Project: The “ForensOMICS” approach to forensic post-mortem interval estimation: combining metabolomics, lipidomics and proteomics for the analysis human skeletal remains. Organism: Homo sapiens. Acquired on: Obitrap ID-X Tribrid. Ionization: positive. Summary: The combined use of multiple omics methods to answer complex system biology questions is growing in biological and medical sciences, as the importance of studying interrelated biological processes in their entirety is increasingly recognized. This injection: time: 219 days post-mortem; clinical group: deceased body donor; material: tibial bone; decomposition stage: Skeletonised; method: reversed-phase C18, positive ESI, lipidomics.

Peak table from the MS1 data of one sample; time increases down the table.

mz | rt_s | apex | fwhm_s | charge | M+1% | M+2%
431.387 | 507 | 2.2e5 | 14 | - | - | -
672.590 | 507 | 1.7e5 | 4 | - | - | -
726.554 | 509 | 3.2e5 | 7 | 1 | 41 | -
794.607 | 509 | 2.3e5 | 6 | 1 | 70 | -
711.627 | 509 | 2.4e5 | 15 | - | - | -
734.567 | 509 | 1.8e5 | 3 | - | - | -
577.480 | 509 | 1.7e5 | 4 | - | - | -
774.694 | 510 | 2.4e5 | 11 | - | - | -
782.648 | 510 | 1.7e5 | 3 | - | - | -
721.573 | 511 | 5.2e5 | 11 | - | - | -
536.403 | 511 | 2.6e5 | 9 | - | - | -
985.254 | 511 | 2.5e5 | 7 | - | - | -
731.537 | 511 | 2.5e5 | 6 | - | - | -
575.412 | 511 | 2.4e5 | 8 | - | - | -
519.711 | 511 | 2.3e5 | 8 | - | - | -
1062.803 | 511 | 2.2e5 | 4 | - | - | -
378.321 | 511 | 1.9e5 | 27 | - | - | -
666.639 | 512 | 3.9e5 | 5 | 1 | 57 | -
982.255 | 512 | 3.7e5 | 6 | - | - | -
392.337 | 512 | 2.9e5 | 69 | - | - | -
742.633 | 512 | 2.4e5 | 9 | 1 | 52 | -
638.655 | 512 | 1.9e5 | 4 | - | - | -
801.061 | 512 | 1.8e5 | 19 | - | - | -
770.664 | 512 | 1.7e5 | 7 | - | - | -
503.529 | 512 | 1.7e5 | 5 | - | - | -
627.436 | 512 | 2.6e5 | 7 | 3 | 57 | -
610.539 | 512 | 2.5e5 | 4 | - | - | -
593.597 | 513 | 3.4e5 | 5 | 1 | 43 | -
613.094 | 513 | 2.1e5 | 15 | - | - | -
677.481 | 513 | 1.8e5 | 5 | - | - | -
542.399 | 513 | 8.0e5 | 6 | 1 | 42 | -
761.651 | 513 | 2.6e5 | 6 | - | - | -
696.649 | 513 | 2.5e5 | 6 | - | - | -
836.614 | 514 | 4.8e5 | 5 | 1 | 65 | -
612.608 | 514 | 2.4e5 | 6 | - | - | -
756.634 | 514 | 1.9e5 | 5 | - | - | -
676.478 | 514 | 3.8e5 | 6 | - | - | -
983.256 | 514 | 3.4e5 | 7 | 1 | 85 | -
808.664 | 514 | 2.0e5 | 7 | 1 | 78 | -
642.514 | 514 | 1.9e5 | 17 | - | - | -
766.654 | 515 | 2.4e5 | 7 | - | - | -
590.547 | 515 | 4.8e5 | 7 | - | - | -
636.555 | 515 | 4.7e5 | 6 | 1 | 40 | -
801.674 | 515 | 3.8e5 | 7 | - | - | -
611.608 | 515 | 2.9e5 | 6 | - | - | -
722.576 | 515 | 2.9e5 | 4 | - | - | -
813.683 | 515 | 2.4e5 | 8 | - | - | -
550.920 | 515 | 2.3e5 | 9 | - | - | -
788.674 | 515 | 2.3e5 | 9 | - | - | -
628.586 | 515 | 2.2e5 | 6 | - | - | -
461.363 | 515 | 1.9e5 | 23 | - | - | -
793.563 | 515 | 1.7e5 | 4 | - | - | -
740.640 | 516 | 2.3e5 | 5 | - | - | -
500.387 | 516 | 1.9e5 | 3 | - | - | -
420.319 | 516 | 1.7e5 | 12 | - | - | -
831.694 | 517 | 3.1e5 | 7 | - | - | -
509.698 | 517 | 2.6e5 | 16 | - | - | -
734.568 | 517 | 7.4e5 | 5 | 1 | 54 | -
832.679 | 517 | 3.9e5 | 6 | 1 | 60 | -
717.621 | 517 | 3.9e5 | 12 | - | - | -
480.389 | 517 | 3.0e5 | 20 | - | - | -
875.685 | 517 | 2.2e5 | 6 | - | - | -
591.552 | 517 | 2.0e5 | 6 | - | - | -
642.602 | 517 | 1.8e5 | 3 | - | - | -
619.612 | 518 | 2.4e5 | 8 | - | - | -
554.550 | 518 | 1.8e5 | 3 | - | - | -
514.421 | 518 | 1.8e5 | 18 | - | - | -
576.556 | 518 | 1.7e5 | 10 | - | - | -
923.289 | 518 | 2.0e5 | 3 | - | - | -
614.547 | 520 | 4.1e5 | 6 | 1 | 40 | -
574.555 | 520 | 3.8e5 | 6 | - | - | -
575.413 | 520 | 3.4e5 | 3 | - | - | -
844.642 | 520 | 3.0e5 | 6 | 1 | 69 | -
728.626 | 520 | 2.7e5 | 8 | - | - | -
746.660 | 520 | 2.7e5 | 14 | 1 | 55 | -
575.558 | 520 | 2.5e5 | 6 | - | - | -
510.033 | 520 | 2.4e5 | 19 | - | - | -
472.394 | 520 | 2.3e5 | 5 | - | - | -
1082.802 | 520 | 2.1e5 | 50 | - | - | -
602.472 | 520 | 1.8e5 | 27 | - | - | -
800.615 | 521 | 2.3e5 | 5 | - | - | -
733.589 | 522 | 4.5e5 | 5 | 1 | 62 | -
695.510 | 522 | 1.9e5 | 9 | - | - | -
491.425 | 522 | 1.8e5 | 5 | - | - | -
675.585 | 522 | 3.1e5 | 5 | - | - | -
676.588 | 522 | 2.3e5 | 5 | - | - | -
504.367 | 522 | 1.9e5 | 15 | - | - | -
680.805 | 523 | 2.2e5 | 46 | 3 | 65 | -
661.487 | 523 | 1.8e5 | 8 | - | - | -
436.399 | 524 | 3.3e5 | 17 | - | - | -
601.470 | 524 | 7.6e5 | 49 | - | - | -
510.436 | 524 | 7.1e5 | 18 | 1 | 27 | -
836.587 | 524 | 6.1e5 | 4 | - | - | -
554.392 | 524 | 2.7e5 | 3 | - | - | -
536.403 | 524 | 2.2e5 | 13 | - | - | -
630.475 | 524 | 1.8e5 | 37 | - | - | -
614.447 | 525 | 6.2e5 | 16 | - | - | -
733.660 | 525 | 5.4e5 | 5 | 1 | 30 | -
436.363 | 525 | 4.6e5 | 11 | - | - | -
422.348 | 525 | 4.4e5 | 11 | - | - | -
